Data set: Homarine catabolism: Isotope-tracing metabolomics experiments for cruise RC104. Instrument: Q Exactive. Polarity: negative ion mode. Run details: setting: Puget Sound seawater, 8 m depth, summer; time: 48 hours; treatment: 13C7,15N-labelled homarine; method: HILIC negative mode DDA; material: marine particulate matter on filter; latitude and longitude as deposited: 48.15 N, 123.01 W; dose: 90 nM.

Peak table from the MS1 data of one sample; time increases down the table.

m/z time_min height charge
232.924 10.35 1.6e4 -
96.722 10.35 1.5e4 -
133.039 10.35 1.5e4 -
189.880 10.35 1.5e4 -
210.941 10.35 1.5e4 -
190.844 10.35 1.3e4 -
116.892 10.37 3.0e4 -
212.018 10.37 1.7e4 -
174.828 10.37 1.5e4 -
175.839 10.39 2.4e4 -
71.013 10.39 1.9e4 -
127.050 10.41 5.7e4 -
116.003 10.43 5.1e4 -
61.004 10.43 1.4e4 -
94.956 10.45 1.2e5 1
177.040 10.45 4.7e4 -
212.861 10.45 2.5e4 -
96.986 10.45 1.9e4 -
126.902 10.47 1.2e5 -
87.007 10.47 5.0e4 -
61.036 10.47 3.1e4 -
270.111 10.47 2.4e4 -
208.842 10.47 2.0e4 -
125.034 10.49 2.5e4 -
306.088 10.49 2.2e4 -
328.168 10.49 1.9e4 -
169.916 10.49 1.7e4 -
89.023 10.51 1.0e5 -
138.874 10.51 3.4e4 -
159.076 10.51 3.1e4 -
174.828 10.51 1.7e4 -
168.916 10.53 5.7e4 -
198.954 10.53 4.5e4 -
172.062 10.53 2.4e4 -
137.034 10.53 2.1e4 -
96.008 10.53 1.8e4 -
146.071 10.53 1.8e4 -
197.957 10.53 1.7e4 -
216.856 10.55 2.0e4 -
96.985 10.55 1.7e4 -
